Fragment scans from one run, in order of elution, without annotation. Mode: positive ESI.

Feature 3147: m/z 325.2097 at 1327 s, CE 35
212.2359 17
213.0358 11
268.0823 441
269.2437 999
278.9521 18
280.0677 37
307.0988 29

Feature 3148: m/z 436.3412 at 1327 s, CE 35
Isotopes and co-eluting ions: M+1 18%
148.9408 56
150.1426 22
260.0036 13
279.3011 10
340.9750 17
341.7158 10
377.9745 49
392.1927 999
399.1940 44
408.3060 13
413.6635 13
421.1951 36

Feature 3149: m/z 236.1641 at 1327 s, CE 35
151.0719 89
165.9908 999
179.0365 17
180.1360 27
194.9893 15
217.9394 10
219.1265 11
221.1736 26

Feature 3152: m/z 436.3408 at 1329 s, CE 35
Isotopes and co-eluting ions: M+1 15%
260.1705 13
390.3839 110
391.1328 999
418.4320 19

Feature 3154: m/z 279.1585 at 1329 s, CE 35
144.9964 19
149.0062 279
163.1752 30
166.9501 75
175.1623 15
203.2167 31
204.9341 999
223.0859 17
233.0618 49
237.1614 43
237.8232 130
243.1098 44
250.7747 27
255.0002 21
255.8129 19
261.1346 139
262.9470 16
264.0450 20

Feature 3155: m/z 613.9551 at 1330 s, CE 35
357.1371 728
358.3743 465
508.9865 669
533.9405 891
557.8334 999
595.4647 823

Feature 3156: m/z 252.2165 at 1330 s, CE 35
117.0298 15
117.9714 13
133.1712 25
151.0309 56
178.1671 23
192.9884 27
196.1298 48
207.0681 999
208.9781 11
210.8837 292
213.1095 14
219.9149 13
224.0383 33
224.9837 19
233.9650 437
235.2030 94
236.0941 19
237.0599 13

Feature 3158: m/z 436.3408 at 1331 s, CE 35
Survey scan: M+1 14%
149.0056 27
251.1625 13
279.2188 29
390.9194 999
408.9135 10
417.9548 21

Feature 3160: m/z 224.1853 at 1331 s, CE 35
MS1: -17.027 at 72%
165.1608 22
172.0933 15
178.1014 33
179.0796 11
180.0220 23
181.1001 11
182.8647 696
196.1070 10
200.8454 67
204.0285 24
206.1587 72
207.1872 999
208.0999 357
210.1286 32

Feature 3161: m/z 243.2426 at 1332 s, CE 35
97.0390 34
108.9363 24
111.0818 26
127.0466 29
135.0049 50
169.0626 53
171.0318 73
173.2208 50
182.8398 88
183.9690 28
197.2461 150
200.9171 369
201.9081 199
205.1392 28
207.1299 85
209.1423 34
225.0268 999
227.1361 25

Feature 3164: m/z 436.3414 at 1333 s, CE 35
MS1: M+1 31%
148.9327 29
260.2789 23
391.1701 999
418.0742 14
423.8884 14

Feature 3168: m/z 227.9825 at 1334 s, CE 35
82.9913 13
95.0522 35
109.0100 14
111.1232 11
121.0258 26
135.0057 20
138.9943 21
142.0606 13
163.1123 12
167.9075 13
168.9811 24
181.9079 22
185.0787 13
186.9168 999
191.1087 69
209.0606 77
210.1269 79
211.0035 60

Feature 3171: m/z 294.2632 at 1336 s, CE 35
115.0323 10
230.9689 13
249.0170 999
252.8314 24
253.9222 11
276.1536 55

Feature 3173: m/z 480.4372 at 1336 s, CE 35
314.7855 402
332.1063 209
379.8338 999
398.7268 332
422.0318 174
434.8111 195
462.0875 385

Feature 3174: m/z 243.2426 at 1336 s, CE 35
94.9800 12
99.9647 20
122.9335 32
135.0204 21
140.0980 10
142.0139 63
144.9833 23
169.1571 25
179.0415 11
182.8473 110
187.1108 22
198.1335 999
199.8107 31
200.9467 237
202.0240 91
215.2363 31
225.1426 532
226.2827 25

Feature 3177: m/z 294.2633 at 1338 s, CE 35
172.8896 22
249.1142 999
252.9361 23
275.9043 47
276.9126 18

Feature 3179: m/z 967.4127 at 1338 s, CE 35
908.4224 765
949.0563 999

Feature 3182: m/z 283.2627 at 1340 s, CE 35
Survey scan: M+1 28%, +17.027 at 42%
83.0144 52
94.9968 170
97.0386 54
107.0816 89
108.9328 185
121.0158 49
123.0517 71
134.9613 112
137.1207 46
149.0844 73
151.0711 56
163.0771 92
177.1106 72
190.9460 48
241.0924 103
247.2339 396
265.2413 999
267.0860 159

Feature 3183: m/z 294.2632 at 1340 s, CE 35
173.2190 15
230.8239 25
238.0416 12
249.0120 999
252.9752 19
275.9741 32
278.9343 11

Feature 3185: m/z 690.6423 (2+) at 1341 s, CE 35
648.8464 999

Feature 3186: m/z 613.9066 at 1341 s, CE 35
357.1404 468
514.8179 277
558.4597 152
568.1870 167
572.3222 999
579.6891 456
585.5348 342
595.4699 568
596.2358 207

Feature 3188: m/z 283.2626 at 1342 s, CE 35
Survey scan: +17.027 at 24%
95.0492 207
96.9908 57
109.0899 131
121.0241 104
123.0896 77
135.0150 264
149.1242 179
150.9966 46
169.0086 46
177.1629 73
191.0982 45
213.1204 47
237.1181 47
241.0769 87
241.8179 86
247.2972 517
265.2385 999
266.9470 159

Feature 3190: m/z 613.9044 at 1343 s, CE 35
467.8466 999
578.7216 621
596.2690 426

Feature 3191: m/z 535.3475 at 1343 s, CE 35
265.0273 30
267.0873 149
281.0060 514
282.8790 11
298.7392 53
476.2139 16
488.7881 13
490.0428 10
516.9853 21
519.3464 999
521.5485 16

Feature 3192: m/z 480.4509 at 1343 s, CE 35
209.0388 210
293.1497 334
304.9662 122
306.1013 370
307.2758 316
358.2473 158
421.9142 579
434.9044 567
439.6869 999
446.6942 228
462.8371 788

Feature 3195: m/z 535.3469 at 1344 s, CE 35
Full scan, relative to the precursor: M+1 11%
265.0193 54
267.0735 83
281.1808 435
298.7522 41
517.3574 16
519.3155 999

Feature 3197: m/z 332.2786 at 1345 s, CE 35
114.0596 74
234.0317 89
236.1273 69
253.9139 66
254.7362 188
255.8353 186
269.0591 118
270.9359 44
273.3101 151
286.1126 205
287.1180 270
287.8874 52
306.0758 103
309.0027 103
313.8327 999

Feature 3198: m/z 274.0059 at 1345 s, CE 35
105.0941 124
149.0433 79
161.0819 67
163.2000 210
165.2124 121
175.8738 81
180.8878 124
192.0368 120
194.0884 73
199.2191 92
203.1363 276
217.1308 240
228.0619 124
232.9897 380
239.9703 85
255.2356 726
256.0534 999
256.9556 117

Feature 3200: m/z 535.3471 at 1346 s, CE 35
249.1012 26
264.9813 54
266.8920 107
281.0703 369
283.2580 22
305.0934 13
491.7079 26
519.2222 999

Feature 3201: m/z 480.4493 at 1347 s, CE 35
267.1250 442
296.1546 417
419.7942 875
433.7317 999
442.0126 540
444.5264 287
451.1960 339
462.0209 408
463.1083 234

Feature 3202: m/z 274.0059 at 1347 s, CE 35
94.8662 236
136.1454 178
149.1660 113
162.0414 225
163.1725 694
174.9590 127
189.0706 108
198.9562 113
200.2294 356
203.0313 404
204.1040 104
211.0908 259
217.0452 153
227.9348 204
230.1444 471
231.9821 154
232.8236 891
255.2454 999

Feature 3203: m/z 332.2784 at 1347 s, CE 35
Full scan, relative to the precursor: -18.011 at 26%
137.0123 64
140.9959 44
165.0540 25
198.0030 53
198.9844 25
223.0584 41
254.0197 95
255.0922 40
256.2569 30
269.0558 88
272.8729 136
287.2960 145
289.0019 40
290.9720 140
303.8493 82
304.8102 56
313.9369 999
314.7636 25

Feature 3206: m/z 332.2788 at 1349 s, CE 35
158.9088 56
195.1788 40
199.0149 74
217.9879 67
220.0573 66
242.8578 82
255.3156 36
259.7209 69
269.0481 382
272.8365 114
285.8504 223
288.8876 74
291.0008 207
296.8548 168
305.0861 40
313.8452 999
315.3903 83
317.0771 40

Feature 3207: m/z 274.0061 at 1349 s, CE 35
149.1259 419
158.9685 309
175.1528 354
186.1555 168
189.0611 787
199.1762 215
203.1065 279
211.1643 240
215.2498 509
217.0396 463
228.9451 228
233.1204 999
246.1031 242
255.1942 391
255.9328 779
257.1225 278
258.0252 333
259.1442 110

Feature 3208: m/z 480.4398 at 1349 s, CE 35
318.7501 179
407.9096 145
421.1906 926
428.2559 227
436.2863 483
438.8099 178
443.9289 195
461.6962 999
462.3672 291
465.1378 389

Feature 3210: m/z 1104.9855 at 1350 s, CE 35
1073.3857 999

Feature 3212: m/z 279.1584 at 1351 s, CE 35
95.0973 21
122.8422 14
131.1010 29
147.0473 13
148.9446 296
163.1331 14
166.9421 56
172.9109 17
201.0668 40
204.9966 999
207.1877 28
223.0388 13
233.0702 78
235.0770 18
237.9463 156
251.1207 33
261.3111 86
262.9882 22

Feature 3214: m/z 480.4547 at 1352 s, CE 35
225.2538 151
262.9440 151
365.4011 74
418.7320 141
432.1379 369
433.8206 242
435.9413 103
438.9149 220
440.7492 103
461.7658 999
462.9309 113

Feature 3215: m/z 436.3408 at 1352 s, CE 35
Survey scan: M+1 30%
149.1881 19
149.9276 17
168.0290 14
281.0822 22
337.1900 14
380.0226 22
390.8222 48
392.0335 999
394.3702 21
395.9900 14
406.8030 25
418.6842 24
420.0738 36
421.0612 17
422.7675 31

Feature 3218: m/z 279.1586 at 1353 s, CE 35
121.0969 16
131.1725 20
148.9383 237
160.9038 23
166.8691 91
201.0221 21
204.7815 999
219.2536 18
220.0284 20
221.2627 40
233.0611 34
236.1677 21
237.2211 39
237.9354 131
243.1223 50
250.9781 36
261.0987 175
263.0326 21

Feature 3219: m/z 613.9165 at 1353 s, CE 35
309.8441 158
358.3435 999
484.1639 448
527.9070 142
595.5394 707

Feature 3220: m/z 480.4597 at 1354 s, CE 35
351.7889 297
377.2131 250
421.1466 931
439.1734 752
439.9005 999
443.9671 273
461.9132 874
463.7420 774

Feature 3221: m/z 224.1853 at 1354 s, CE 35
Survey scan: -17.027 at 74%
153.0538 12
153.9414 13
164.9143 43
177.1312 11
177.9242 61
182.9451 615
200.9338 55
204.0396 43
205.9584 63
207.0172 999
208.0934 512
210.0811 30

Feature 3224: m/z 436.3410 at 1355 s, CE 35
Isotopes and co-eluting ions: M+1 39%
148.8746 27
166.9061 12
260.3008 20
278.9611 39
390.3439 111
390.9605 999

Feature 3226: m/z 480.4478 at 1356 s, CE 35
194.7827 301
283.1988 187
399.8566 429
420.8831 206
434.0925 332
438.3655 467
439.8022 560
444.2032 397
444.9619 358
462.0622 999
462.8383 898

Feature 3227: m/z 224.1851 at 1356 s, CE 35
120.8486 16
135.0123 25
146.9119 15
151.9915 15
165.0534 30
172.1794 13
177.9865 49
180.1084 17
182.9428 843
187.8368 10
204.0557 45
205.9837 59
207.1082 999
208.1630 430
209.8190 58

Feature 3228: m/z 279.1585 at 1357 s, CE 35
94.9934 30
133.1236 25
135.0982 16
148.9707 286
161.0649 12
166.9443 96
181.0648 13
189.1354 12
204.8620 999
206.9526 15
208.9715 15
219.9086 23
223.0416 20
232.9801 66
235.0363 19
236.2006 12
237.7320 276
261.1150 79

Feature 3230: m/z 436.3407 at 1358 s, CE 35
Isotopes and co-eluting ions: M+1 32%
149.1095 16
260.2239 19
278.9294 32
390.4292 128
391.1006 999

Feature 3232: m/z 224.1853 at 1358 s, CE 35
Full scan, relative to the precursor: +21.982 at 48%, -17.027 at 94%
121.1360 11
165.0326 61
177.9168 91
178.9630 11
182.8271 840
204.1469 23
207.0841 999
207.9970 464
209.2430 18
210.1411 39

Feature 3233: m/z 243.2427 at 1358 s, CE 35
112.1234 27
112.9261 19
135.1137 92
142.0199 44
153.0328 18
171.1375 41
185.0697 16
186.9821 62
191.9790 36
197.0499 22
198.1577 999
199.1106 37
201.0077 287
201.9812 109
207.0454 30
215.0323 55
225.0451 799
226.0170 48

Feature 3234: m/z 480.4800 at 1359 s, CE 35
266.2158 528
381.8683 572
420.8776 315
434.1935 583
438.9196 524
439.7404 604
463.1519 999

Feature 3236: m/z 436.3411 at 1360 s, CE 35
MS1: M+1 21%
148.8781 33
278.9801 36
391.0272 999
394.9653 13
418.2948 13

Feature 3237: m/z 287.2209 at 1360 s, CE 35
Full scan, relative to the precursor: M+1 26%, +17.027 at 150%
149.0995 153
157.0552 136
174.8600 803
177.1434 166
184.9839 138
187.0339 359
199.1858 375
201.0202 146
223.0081 180
224.9523 631
241.0941 153
243.1218 305
246.1209 140
269.1256 999
270.1343 387
271.0487 840
272.0242 161
273.0862 182

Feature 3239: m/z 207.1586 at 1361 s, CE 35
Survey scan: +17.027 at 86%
88.9902 240
100.9980 17
106.8801 23
118.9906 17
121.0190 11
122.9692 22
133.0824 495
135.0732 11
145.0277 339
149.0843 19
151.0474 999
160.9404 27
163.1402 16
166.0108 22
179.0243 14
189.0999 111
191.2119 45
192.1135 17

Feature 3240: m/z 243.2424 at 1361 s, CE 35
116.8379 37
121.1552 26
135.0271 71
152.9545 32
159.0756 32
169.0524 58
171.0767 75
182.8719 45
185.0003 43
187.0669 64
198.1951 999
200.9804 192
201.8439 139
207.0478 41
215.1305 41
225.2100 687
226.0134 29
226.8126 34

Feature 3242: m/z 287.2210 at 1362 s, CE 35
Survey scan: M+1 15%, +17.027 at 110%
122.9598 213
124.9373 214
160.9521 185
174.9691 719
199.0774 255
222.7952 244
225.0248 999
227.1631 184
233.2056 142
240.9649 208
245.9074 333
259.1493 258
259.8803 133
269.1172 992
270.1216 333
271.0411 824
271.9771 191
272.9724 326

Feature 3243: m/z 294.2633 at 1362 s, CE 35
173.0152 12
238.2463 11
249.0459 999
249.7696 11
252.8825 27

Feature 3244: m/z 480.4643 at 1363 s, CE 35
253.1094 224
382.0896 825
406.8626 259
415.2240 382
434.7975 259
438.7292 190
440.0834 728
457.2721 241
462.1314 999
478.9226 378

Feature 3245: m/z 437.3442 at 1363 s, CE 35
167.0070 67
249.1750 27
290.7200 13
311.0128 16
351.9371 23
380.8920 18
391.3642 407
392.0690 999
392.7035 21
395.9705 51
400.9887 17
414.6796 15
418.6991 46
419.9583 36
420.9189 26

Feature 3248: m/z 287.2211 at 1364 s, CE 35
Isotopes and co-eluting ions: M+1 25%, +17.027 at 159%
109.1022 150
115.0124 192
124.8327 316
148.9864 191
174.9012 999
176.2255 209
213.1760 291
222.9956 288
224.9913 937
229.1377 208
231.0269 195
245.0283 207
246.1384 338
259.3073 272
269.2549 936
271.1508 432
272.0010 158
272.9256 151

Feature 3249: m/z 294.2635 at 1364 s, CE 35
172.8256 16
235.1129 13
249.0457 999
252.9150 26
276.2388 37

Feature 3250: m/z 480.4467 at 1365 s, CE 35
299.2170 154
346.2028 143
383.1112 286
391.7464 166
405.3551 387
417.9755 423
436.7014 143
437.4897 152
438.7348 365
439.6632 319
452.2010 396
462.0604 999
463.0359 638

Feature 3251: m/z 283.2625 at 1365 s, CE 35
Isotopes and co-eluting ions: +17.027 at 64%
95.0202 165
97.0644 66
107.0294 54
109.0561 118
121.1141 59
123.0139 48
135.0070 204
137.1619 44
149.0589 80
151.0805 32
163.0281 62
165.0677 67
177.2045 61
213.0153 41
241.2070 44
255.1273 46
265.2390 999
267.0439 145

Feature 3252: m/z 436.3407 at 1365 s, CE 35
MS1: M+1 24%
148.9325 28
151.1398 22
167.0052 14
202.9435 11
260.2589 19
279.6931 33
283.2285 14
330.9626 28
339.1259 14
345.9796 13
377.3833 16
391.3496 347
392.1756 999
395.9271 105
407.0453 13
409.9256 40
419.2543 92

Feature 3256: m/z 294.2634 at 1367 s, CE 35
173.0551 30
230.9494 19
249.0290 999
253.0829 22
276.1270 46

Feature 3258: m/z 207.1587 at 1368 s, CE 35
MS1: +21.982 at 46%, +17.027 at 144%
89.0035 189
104.9950 11
107.0545 23
116.9706 14
119.0463 13
123.0665 14
132.9813 451
135.1537 12
145.0559 314
149.0733 11
150.9462 999
160.9838 32
165.9956 19
179.0115 14
189.0768 96
190.0271 13
191.0658 20
191.8528 22

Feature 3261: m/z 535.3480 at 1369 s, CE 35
265.2664 15
267.0315 136
281.0938 498
298.1921 24
298.8702 39
462.0577 11
516.5782 13
519.2862 999

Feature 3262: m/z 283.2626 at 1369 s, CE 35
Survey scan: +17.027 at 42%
95.0174 189
97.0720 99
107.0517 59
109.0470 202
121.0984 111
123.0757 77
135.0469 233
137.1470 55
149.0961 131
151.1730 108
163.0950 177
177.1304 75
199.1125 61
227.1399 65
241.2893 101
247.3053 604
265.1295 999
267.0051 187

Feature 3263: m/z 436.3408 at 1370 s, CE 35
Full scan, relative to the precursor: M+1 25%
149.1367 21
280.1324 10
300.2364 22
363.7317 11
378.2031 34
391.3249 232
392.1795 999
393.2988 13
395.8646 50
418.7824 33
419.7924 13
421.1385 14

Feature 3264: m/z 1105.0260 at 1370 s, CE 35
1044.0620 999

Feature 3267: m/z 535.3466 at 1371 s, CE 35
265.1938 33
266.9904 185
281.0945 485
298.8253 60
335.1426 15
466.7653 15
476.3516 15
516.9758 18
518.0235 17
519.3130 999

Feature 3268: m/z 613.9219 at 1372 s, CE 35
555.2982 617
577.8124 999

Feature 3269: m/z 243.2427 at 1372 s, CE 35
112.9027 25
125.0092 35
126.8851 88
134.8537 68
145.0966 37
152.8806 100
168.9437 86
179.0307 25
183.0220 48
186.1786 25
196.9974 127
199.2059 45
200.7934 212
201.8918 172
207.0569 76
213.1256 69
215.1460 24
225.1738 999

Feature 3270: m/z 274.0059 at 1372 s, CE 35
148.9964 376
161.0002 254
164.0627 349
165.1788 207
168.8208 198
176.1129 342
192.9651 178
199.1813 476
199.9996 457
211.1486 273
213.0505 189
216.1634 181
218.2025 349
229.9905 476
232.7512 999
246.1011 219
256.2474 693
257.1663 244

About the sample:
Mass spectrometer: LTQ-FT (Thermo Fisher Scientific)
Sample: a blank or control run
Study: LC-MS analysis of parsley
